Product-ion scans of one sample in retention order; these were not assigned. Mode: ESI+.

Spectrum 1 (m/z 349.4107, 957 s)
65.9284: 71%, 95.0623: 67%, 96.8614: 85%, 110.8621: 70%, 180.8506: 70%, 191.1951: 71%, 193.1398: 68%, 228.0106: 80%, 237.8710: 76%, 266.1599: 71%, 269.0798: 76%, 289.3452: 77%, 308.8197: 100%, 313.6923: 68%, 315.8423: 85%, 324.1356: 68%, 339.3270: 74%, 342.1332: 82%

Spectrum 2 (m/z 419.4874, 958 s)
127.0401: 60%, 129.1028: 51%, 142.0601: 43%, 145.0688: 38%, 149.0211: 35%, 155.0661: 45%, 205.2537: 33%, 248.7366: 37%, 250.7491: 37%, 278.7749: 35%, 293.1350: 64%, 327.7315: 36%, 334.1676: 35%, 349.2372: 100%, 349.8167: 40%, 351.1913: 45%, 380.2349: 35%, 395.1181: 43%

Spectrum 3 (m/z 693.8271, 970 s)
149.1324: 47%, 150.1352: 44%, 162.9083: 50%, 164.0084: 36%, 218.9232: 38%, 268.0094: 44%, 280.0579: 46%, 311.2975: 100%, 320.8685: 42%, 385.6501: 44%, 399.1942: 45%, 459.8252: 44%, 526.0919: 50%, 533.4570: 93%, 549.4744: 46%, 550.4957: 69%, 555.4442: 50%, 655.4702: 37%

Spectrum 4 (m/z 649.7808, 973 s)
72.0433: 36%, 116.0734: 50%, 116.9045: 32%, 152.1067: 35%, 158.0885: 37%, 160.0712: 44%, 226.9564: 39%, 238.8994: 32%, 280.2676: 45%, 294.2455: 39%, 308.2629: 34%, 395.2948: 33%, 413.7511: 33%, 421.2687: 38%, 422.2699: 43%, 507.4403: 100%, 641.3266: 37%, 647.4810: 35%

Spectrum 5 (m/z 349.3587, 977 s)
128.8901: 92%, 159.0083: 62%, 194.1112: 68%, 206.1694: 100%, 237.9473: 70%, 279.1199: 73%, 304.2623: 73%, 309.9566: 95%, 331.1945: 68%, 334.3051: 67%

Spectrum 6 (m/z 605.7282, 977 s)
109.0985: 45%, 129.9881: 41%, 158.9606: 56%, 173.0791: 100%, 216.9318: 49%, 226.9448: 39%, 245.0780: 43%, 259.7385: 37%, 311.1980: 36%, 325.1998: 42%, 333.1891: 46%, 371.1745: 40%, 391.4475: 36%, 473.1221: 45%, 537.9472: 37%, 592.2236: 39%, 603.3499: 38%, 603.4155: 38%

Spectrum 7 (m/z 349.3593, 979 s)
50.9375: 47%, 108.9614: 55%, 118.0499: 75%, 123.1123: 100%, 203.1010: 57%, 263.7917: 75%, 266.7733: 49%, 269.7325: 56%, 270.0431: 84%, 309.2078: 60%, 335.0114: 48%, 347.1601: 56%, 347.2676: 47%

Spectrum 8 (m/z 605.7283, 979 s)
106.1098: 83%, 162.0892: 98%, 173.0796: 96%, 175.0849: 88%, 226.9418: 81%, 259.1136: 83%, 265.9744: 100%, 327.0900: 75%, 525.0206: 73%, 570.3818: 83%, 589.0853: 79%, 602.5145: 73%, 603.2327: 77%, 603.2963: 92%, 603.4156: 79%, 603.5378: 56%

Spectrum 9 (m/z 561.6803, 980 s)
173.0818: 71%, 205.9866: 100%, 217.8855: 71%, 226.9568: 96%, 328.9532: 67%, 357.3629: 73%, 385.9359: 67%, 414.2863: 73%, 516.9002: 81%, 527.2297: 69%, 558.4174: 71%, 559.3919: 83%

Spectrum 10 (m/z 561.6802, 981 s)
205.0964: 81%, 221.1370: 76%, 224.1119: 92%, 282.0563: 79%, 292.2524: 68%, 309.2213: 90%, 337.1525: 74%, 356.1637: 100%, 421.7798: 87%, 425.1334: 71%, 425.8598: 100%, 437.3309: 73%, 440.1104: 71%, 443.5322: 73%, 512.7777: 79%, 543.3649: 74%, 548.2414: 79%, 559.3767: 69%

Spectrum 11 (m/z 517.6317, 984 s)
173.0816: 72%, 193.0811: 77%, 219.0675: 66%, 253.0982: 89%, 275.9970: 98%, 301.1497: 83%, 303.2361: 66%, 337.1414: 68%, 393.1853: 70%, 397.9382: 89%, 403.2909: 68%, 411.8957: 100%, 420.2690: 74%, 424.9034: 66%, 443.3602: 74%, 455.3041: 70%, 469.9243: 74%, 515.3898: 94%

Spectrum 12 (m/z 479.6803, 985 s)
173.0868: 31%, 196.0983: 23%, 197.0608: 21%, 213.9585: 27%, 222.1293: 24%, 225.1411: 65%, 226.1500: 21%, 238.1620: 25%, 281.2781: 20%, 321.3270: 40%, 338.6886: 23%, 344.3700: 24%, 421.3554: 33%, 435.4229: 26%, 461.4291: 100%, 462.4248: 68%, 464.4236: 22%, 477.3150: 68%

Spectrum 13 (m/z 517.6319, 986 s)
216.0795: 76%, 334.2719: 80%, 357.1591: 73%, 359.2190: 76%, 369.6879: 100%, 370.9784: 73%, 381.7793: 76%, 454.3413: 94%, 455.3216: 73%, 474.3297: 90%, 501.2935: 86%, 501.9085: 88%, 503.3807: 76%, 515.2357: 88%, 515.3712: 78%

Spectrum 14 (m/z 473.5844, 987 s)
151.0264: 64%, 291.8884: 73%, 304.9224: 54%, 309.2421: 68%, 310.2016: 66%, 337.1321: 57%, 338.1431: 100%, 354.8054: 71%, 386.9915: 68%, 403.1709: 64%, 416.9915: 77%, 471.3271: 63%

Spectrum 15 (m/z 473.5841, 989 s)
170.0269: 82%, 171.0611: 88%, 212.0010: 100%, 316.1806: 78%, 329.8915: 76%, 337.1592: 74%, 357.2605: 74%, 383.9128: 78%, 439.3633: 70%, 453.5018: 88%

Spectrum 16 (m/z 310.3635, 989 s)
65.9249: 53%, 106.8550: 45%, 120.8463: 55%, 126.0726: 57%, 142.1188: 41%, 151.1510: 51%, 177.0092: 40%, 179.1734: 47%, 186.1545: 48%, 200.0748: 62%, 209.0906: 67%, 221.1533: 59%, 222.1617: 40%, 231.1059: 46%, 252.7561: 46%, 284.2943: 100%, 287.0301: 59%, 294.2780: 57%

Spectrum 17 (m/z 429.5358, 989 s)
121.1001: 51%, 187.8797: 63%, 226.9506: 100%, 333.8862: 68%, 339.2414: 88%, 380.7496: 60%, 384.7983: 57%, 392.3448: 59%, 426.1631: 63%, 427.2523: 82%, 427.3157: 44%

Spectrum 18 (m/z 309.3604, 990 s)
86.0681: 46%, 111.1173: 100%, 135.1215: 61%, 139.9777: 59%, 147.9342: 47%, 195.1267: 47%, 198.1839: 51%, 212.2124: 49%, 247.8701: 52%, 252.2263: 52%, 265.9575: 51%, 278.2224: 57%, 284.2946: 69%, 284.3562: 49%, 294.2827: 53%, 302.9267: 47%, 307.1654: 72%, 307.2636: 51%

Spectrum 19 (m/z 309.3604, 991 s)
112.1160: 46%, 121.1111: 52%, 149.0181: 100%, 149.1007: 60%, 150.0279: 75%, 150.9970: 48%, 151.1389: 43%, 169.1356: 49%, 173.1312: 45%, 182.9594: 51%, 209.9807: 43%, 234.1622: 44%, 250.2632: 48%, 251.2936: 46%, 283.2000: 45%, 284.3007: 58%, 287.0235: 44%, 307.1608: 99%

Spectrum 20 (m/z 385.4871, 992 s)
119.0854: 73%, 197.9415: 76%, 228.9362: 61%, 330.1700: 78%, 359.1889: 68%, 382.8376: 66%, 383.2829: 100%

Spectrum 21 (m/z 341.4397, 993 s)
154.0046: 74%, 244.9716: 100%, 270.9719: 60%, 282.1294: 76%, 301.2081: 74%, 317.1827: 91%, 326.1866: 67%, 327.2046: 53%, 333.9189: 88%

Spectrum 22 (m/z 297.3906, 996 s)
109.1065: 49%, 111.9663: 75%, 150.0398: 55%, 158.9669: 100%, 170.9855: 49%, 184.8875: 93%, 184.9129: 68%, 209.1508: 58%, 239.1680: 66%, 243.9415: 71%, 252.8809: 76%, 257.1562: 49%, 257.2448: 64%, 266.1261: 54%, 271.1944: 57%, 282.0522: 53%

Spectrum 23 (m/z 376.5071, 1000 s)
153.9182: 92%, 181.0614: 96%, 258.0572: 94%, 272.0441: 74%, 277.1715: 86%, 282.0125: 78%, 292.2316: 76%, 306.1702: 84%, 309.2041: 66%, 328.8804: 86%, 340.0959: 74%, 355.7089: 100%, 374.2200: 76%

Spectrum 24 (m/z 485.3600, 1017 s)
141.1120: 51%, 158.9974: 59%, 175.1367: 50%, 279.1086: 72%, 301.0587: 64%, 344.9041: 53%, 377.4012: 67%, 381.2650: 64%, 421.2386: 56%, 426.3590: 71%, 428.3169: 56%, 439.2034: 53%, 443.1907: 58%, 482.2952: 64%, 482.4550: 77%, 482.8119: 62%, 483.3239: 67%, 485.3619: 100%

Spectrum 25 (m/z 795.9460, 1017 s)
145.9607: 94%, 197.9716: 76%, 237.9369: 72%, 266.2457: 69%, 335.2136: 74%, 363.2455: 76%, 397.3136: 93%, 414.3003: 70%, 424.1596: 65%, 435.9070: 89%, 456.4289: 72%, 461.3649: 78%, 520.1960: 65%, 667.4476: 100%, 707.4590: 80%, 781.6686: 76%, 792.3304: 83%, 793.6808: 70%

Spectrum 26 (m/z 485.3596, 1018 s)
76.0146: 90%, 287.1472: 83%, 288.8931: 69%, 300.0721: 73%, 322.7520: 88%, 328.3563: 94%, 350.0301: 79%, 352.3233: 67%, 375.0777: 71%, 414.3205: 94%, 427.3292: 67%, 428.3261: 100%, 433.3682: 73%, 447.2886: 75%, 450.8981: 73%, 482.2568: 69%, 482.4578: 73%, 483.2973: 92%

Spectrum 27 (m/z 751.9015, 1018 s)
197.9716: 78%, 213.1143: 62%, 265.2596: 64%, 284.9094: 97%, 299.2626: 69%, 337.1400: 74%, 446.9015: 62%, 480.3229: 84%, 482.0339: 79%, 525.8661: 78%, 564.6147: 66%, 592.0851: 67%, 641.9665: 86%, 676.9504: 72%, 685.4479: 91%, 713.0005: 64%, 733.5977: 100%, 749.4952: 76%

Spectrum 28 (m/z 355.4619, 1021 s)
112.1346: 83%, 178.8507: 63%, 179.1809: 83%, 265.8693: 77%, 267.0191: 67%, 293.2453: 80%, 315.1559: 77%, 315.2357: 73%, 350.6857: 100%, 353.1787: 58%, 353.2279: 60%

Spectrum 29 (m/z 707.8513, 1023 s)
107.0398: 82%, 167.9801: 52%, 185.9874: 47%, 200.9872: 47%, 227.0216: 49%, 254.2507: 48%, 277.1474: 51%, 310.7403: 49%, 401.2140: 68%, 421.1733: 100%, 443.6600: 49%, 462.9435: 56%, 563.5090: 57%, 601.4276: 56%, 606.5966: 53%, 670.5202: 53%, 704.8787: 86%, 705.4102: 52%

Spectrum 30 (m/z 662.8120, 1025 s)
109.0993: 4%, 112.1242: 2%, 123.1131: 3%, 149.1349: 2%, 193.2023: 2%, 223.2077: 4%, 266.2458: 6%, 271.2467: 2%, 299.2607: 3%, 495.2670: 3%, 521.3820: 2%, 521.4573: 100%, 522.4595: 50%, 523.4641: 9%, 591.4713: 2%

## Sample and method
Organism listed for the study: Microbial and fungal isolates from lichen
Instrument: maXis
Material: agar culture extract
Title: Lichen isolates
